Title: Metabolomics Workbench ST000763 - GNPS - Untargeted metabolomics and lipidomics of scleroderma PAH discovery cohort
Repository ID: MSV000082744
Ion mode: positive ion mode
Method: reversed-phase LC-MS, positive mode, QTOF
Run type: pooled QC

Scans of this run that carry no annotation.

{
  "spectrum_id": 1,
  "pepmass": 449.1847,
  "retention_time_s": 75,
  "mz": [449.1843, 243.0170, 432.1759, 417.1609, 117.0113, 147.0207, 361.0941, 213.0069, 353.1871, 83.0485, 149.0356, 197.0563, 147.1129, 210.9853, 211.0505, 159.0219, 129.0053, 147.0847, 387.1564, 279.1090, 165.0273, 376.0988],
  "intensity": [100, 28, 20, 13, 9, 7, 6, 4, 3, 3, 3, 2, 2, 2, 2, 2, 2, 1, 1, 1, 1, 1]
}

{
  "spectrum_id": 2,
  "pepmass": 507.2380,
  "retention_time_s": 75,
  "mz": [507.2407, 59.0637, 447.1636, 414.7572, 490.1680, 447.1762, 227.1208],
  "intensity": [100, 12, 3, 3, 1, 1, 1]
}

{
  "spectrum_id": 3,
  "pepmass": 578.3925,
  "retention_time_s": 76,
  "mz": [520.3406, 578.3909, 184.0729, 502.3298, 104.1078],
  "intensity": [100, 15, 15, 7, 2]
}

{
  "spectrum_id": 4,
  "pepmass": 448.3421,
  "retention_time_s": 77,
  "mz": [431.1754, 448.3446, 375.1098, 223.0525, 335.1781, 319.0500, 271.2037, 279.1129, 429.8194],
  "intensity": [100, 27, 16, 8, 6, 5, 4, 3, 2]
}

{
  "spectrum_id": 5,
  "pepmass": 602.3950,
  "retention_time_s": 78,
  "mz": [544.3394, 602.3913, 184.0728, 526.3260, 104.1065],
  "intensity": [100, 13, 11, 6, 3]
}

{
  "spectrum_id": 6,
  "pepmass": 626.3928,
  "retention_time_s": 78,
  "mz": [568.3393, 626.3998, 184.0733, 591.4587, 550.3209, 544.3392, 461.2161, 113.0968, 609.4634, 564.3021, 104.1093, 566.3046, 527.2947, 573.4508],
  "intensity": [100, 29, 9, 7, 5, 5, 5, 4, 4, 4, 4, 3, 3, 3]
}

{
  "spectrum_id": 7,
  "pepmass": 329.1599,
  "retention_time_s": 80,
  "mz": [98.9846, 252.9966, 174.9913, 139.0003, 129.0181, 176.9897, 217.0327, 185.0817, 187.1165, 268.2646, 111.0097, 69.0018, 250.9950, 311.2061, 261.1855, 157.0142, 199.1466, 259.1568, 319.1888, 153.0754, 271.1127, 129.0320],
  "intensity": [100, 55, 49, 37, 37, 32, 30, 21, 19, 18, 15, 15, 12, 10, 9, 8, 8, 8, 7, 7, 7, 6]
}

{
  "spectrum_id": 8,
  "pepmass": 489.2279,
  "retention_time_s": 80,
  "mz": [489.2300, 59.0626, 472.2814, 416.2145, 249.1105, 250.1121, 369.1704, 134.0682, 472.3235, 133.0637, 105.0694, 119.0837, 59.0894, 335.1763, 120.0906, 319.0545, 471.3364, 418.3798, 99.0395],
  "intensity": [100, 25, 11, 7, 5, 5, 5, 4, 3, 3, 2, 2, 2, 2, 2, 2, 1, 1, 1]
}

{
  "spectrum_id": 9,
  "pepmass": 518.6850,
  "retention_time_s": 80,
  "mz": [459.2480, 146.9798, 313.2701, 501.4094, 483.3175, 88.1150, 455.1718, 455.1949, 100.1142, 456.1985, 427.1948, 502.2488, 109.1011, 431.1554, 184.0693, 136.9280, 57.0737, 88.0845, 184.0757, 119.0850, 427.2270, 100.1215],
  "intensity": [100, 32, 31, 26, 19, 14, 12, 12, 10, 9, 9, 6, 6, 6, 6, 5, 4, 4, 4, 3, 3, 3]
}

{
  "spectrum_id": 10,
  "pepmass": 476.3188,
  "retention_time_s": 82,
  "mz": [431.1758, 476.3242, 74.0985, 435.1169, 375.1166, 419.0838, 459.2755, 335.1740],
  "intensity": [100, 34, 18, 9, 5, 4, 2, 2]
}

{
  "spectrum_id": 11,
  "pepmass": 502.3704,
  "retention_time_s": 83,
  "mz": [100.1127, 361.2738, 484.2817, 83.0869, 485.3496, 330.2786, 403.2366, 359.2054, 287.2379, 269.2253],
  "intensity": [100, 36, 23, 7, 5, 5, 3, 3, 2, 2]
}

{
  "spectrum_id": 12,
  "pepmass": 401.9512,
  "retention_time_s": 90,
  "mz": [342.2723, 341.2722, 85.0278, 302.1634],
  "intensity": [100, 100, 85, 23]
}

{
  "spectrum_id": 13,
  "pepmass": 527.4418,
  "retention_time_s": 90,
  "mz": [527.4402, 59.0636, 104.1099, 184.0675, 467.2271, 467.1461, 496.3230, 125.1016, 525.7894, 518.3431, 508.3391, 468.2619, 426.2146, 386.2814, 133.0870, 510.3210, 510.3998, 502.3304, 492.3495, 491.4032, 455.2043, 426.1453],
  "intensity": [100, 21, 3, 3, 3, 3, 2, 2, 2, 2, 2, 2, 1, 1, 1, 1, 1, 1, 1, 1, 1, 1]
}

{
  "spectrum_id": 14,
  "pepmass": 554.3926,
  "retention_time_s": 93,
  "mz": [496.3401, 184.0726, 554.3937, 478.3295, 104.1076],
  "intensity": [100, 15, 12, 7, 3]
}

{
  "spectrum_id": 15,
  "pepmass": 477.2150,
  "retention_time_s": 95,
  "mz": [435.1680, 477.2175, 229.0006, 183.0418, 379.1061, 165.0314, 417.1523, 432.2176, 434.2253, 117.0071, 147.0191, 432.2046, 431.2045, 417.1662, 227.1771],
  "intensity": [100, 72, 61, 30, 23, 16, 5, 5, 4, 4, 4, 3, 3, 3, 3]
}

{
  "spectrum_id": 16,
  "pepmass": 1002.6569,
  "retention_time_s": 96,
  "mz": [1002.6566, 991.6719, 518.3223, 496.3423, 534.2954, 754.9833, 478.3289, 616.1717, 459.2462, 104.1074, 924.5591, 184.0694, 519.3243],
  "intensity": [100, 13, 6, 5, 2, 1, 1, 1, 1, 1, 1, 1, 1]
}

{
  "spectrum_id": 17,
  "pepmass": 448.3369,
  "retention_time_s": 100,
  "mz": [448.3383, 431.2075, 340.2086, 348.7224, 389.2631, 133.0847, 431.2497, 89.0615, 403.2307, 177.1113, 430.3381, 221.1396, 225.0488, 265.1616, 185.0810, 329.1629, 361.2239, 199.1243, 412.3256, 155.1033, 415.2656, 259.1546],
  "intensity": [100, 77, 34, 34, 25, 11, 10, 9, 7, 7, 6, 6, 5, 4, 4, 4, 3, 3, 3, 2, 2, 2]
}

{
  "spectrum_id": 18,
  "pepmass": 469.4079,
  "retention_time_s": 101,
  "mz": [284.1781, 283.1749, 452.3659, 133.0858, 89.0600, 433.3679, 177.1111, 415.3580, 134.0897, 178.1145, 90.0645, 451.3779, 239.1507, 240.1534, 195.1232, 397.3458, 196.1264, 222.1413],
  "intensity": [100, 96, 64, 26, 22, 16, 14, 13, 9, 6, 4, 4, 3, 3, 3, 2, 2, 2]
}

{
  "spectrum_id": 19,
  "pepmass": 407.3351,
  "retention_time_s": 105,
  "mz": [239.1531, 325.2145, 133.0879, 155.0101, 366.2298, 347.1947, 149.0250, 324.2093, 389.2992, 264.1328, 89.0591, 239.1362, 88.1135, 195.1189, 365.1880, 347.1869, 161.1221, 98.9833, 347.2035, 264.0916, 221.1075, 59.0617],
  "intensity": [100, 69, 61, 39, 37, 36, 35, 35, 28, 23, 23, 22, 22, 20, 18, 18, 12, 10, 9, 8, 7, 4]
}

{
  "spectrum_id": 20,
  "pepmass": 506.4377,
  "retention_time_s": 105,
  "mz": [506.4431, 100.1135, 461.1844, 488.4329, 446.1823, 470.4114, 471.2260, 471.3271, 433.1553, 239.1499, 320.2038, 83.0909, 402.2354, 343.1986, 105.0643, 264.1351, 407.3445, 83.0831],
  "intensity": [100, 19, 5, 4, 4, 3, 2, 2, 2, 2, 2, 1, 1, 1, 1, 1, 1, 1]
}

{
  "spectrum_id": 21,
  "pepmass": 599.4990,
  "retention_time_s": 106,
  "mz": [599.4962, 319.1920, 59.0628, 219.1744, 500.3117, 539.3406, 581.4404, 100.1157, 597.5824, 101.1136, 526.2855, 470.2231, 163.1205],
  "intensity": [100, 39, 11, 4, 2, 2, 1, 1, 1, 1, 1, 1, 1]
}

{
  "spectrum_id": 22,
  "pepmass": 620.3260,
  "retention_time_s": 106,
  "mz": [620.3229, 465.1808, 560.2982, 504.2777, 521.2396, 184.0733, 457.2028, 104.1085, 259.0133, 321.2079, 501.2291, 560.3741, 213.0478, 162.9469, 445.2078, 282.0442, 560.1931, 100.1145, 319.1848, 88.1137, 501.2455, 441.2044],
  "intensity": [100, 14, 10, 8, 5, 4, 4, 3, 3, 3, 2, 1, 1, 1, 1, 1, 1, 1, 1, 1, 1, 1]
}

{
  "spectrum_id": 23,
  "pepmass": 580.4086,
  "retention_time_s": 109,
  "mz": [522.3553, 580.4052, 184.0726, 504.3446, 104.1076],
  "intensity": [100, 20, 12, 6, 2]
}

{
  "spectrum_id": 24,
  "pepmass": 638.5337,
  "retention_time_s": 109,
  "mz": [638.5322, 184.0734, 575.4631, 593.4775, 621.3503, 603.4832, 358.1718, 522.3525, 578.2649, 521.4230, 100.1162, 557.4448, 185.0640, 578.3668, 403.3603, 621.4840, 620.4992, 389.3453, 475.3817, 575.4931, 560.3774, 539.4266],
  "intensity": [100, 21, 18, 9, 7, 7, 6, 4, 4, 4, 4, 4, 3, 3, 3, 2, 2, 2, 2, 2, 2, 2]
}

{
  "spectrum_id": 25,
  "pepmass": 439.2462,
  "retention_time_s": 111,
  "mz": [319.1952, 439.2479, 379.2170, 135.0807, 207.1018, 263.1286, 320.1977],
  "intensity": [100, 33, 17, 3, 3, 3, 2]
}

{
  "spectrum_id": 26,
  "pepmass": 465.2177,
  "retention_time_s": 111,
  "mz": [235.1478, 331.1465, 237.1631, 220.1248, 465.2161, 259.0124, 281.1103, 313.1326, 213.0505, 119.0844, 197.0725, 223.1513, 225.0673, 147.0239, 345.2007, 299.1192, 167.0599, 430.3331, 207.1114, 447.1732, 236.1588, 221.1359],
  "intensity": [100, 67, 28, 27, 24, 20, 13, 12, 10, 9, 7, 6, 6, 5, 5, 5, 5, 4, 4, 4, 3, 3]
}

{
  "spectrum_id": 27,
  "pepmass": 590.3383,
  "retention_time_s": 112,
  "mz": [435.1700, 590.3345, 229.0030, 491.2333, 379.1043, 183.0417, 100.1139, 532.3383, 165.0309, 473.2661],
  "intensity": [100, 75, 21, 21, 6, 6, 5, 3, 2, 2]
}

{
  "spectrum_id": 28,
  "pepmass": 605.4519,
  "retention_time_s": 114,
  "mz": [325.2127, 88.1120, 59.0625, 436.1676, 545.2618, 545.1915, 74.0979, 532.3375, 89.1167, 486.2603, 119.0855, 100.1101, 545.2882, 545.3459, 485.2916, 184.0721],
  "intensity": [100, 8, 8, 5, 4, 4, 3, 3, 3, 3, 3, 3, 3, 3, 2, 2]
}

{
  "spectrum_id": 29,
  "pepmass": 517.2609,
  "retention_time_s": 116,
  "mz": [517.2629, 458.3041, 119.0865, 457.2838, 435.1766, 249.1078, 473.2531, 105.1070, 414.2599, 91.0589],
  "intensity": [100, 77, 20, 12, 12, 7, 6, 4, 3, 3]
}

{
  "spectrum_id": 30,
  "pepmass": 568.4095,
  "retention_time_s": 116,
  "mz": [510.3557, 568.4079, 184.0737, 492.3446, 104.1077],
  "intensity": [100, 14, 11, 6, 2]
}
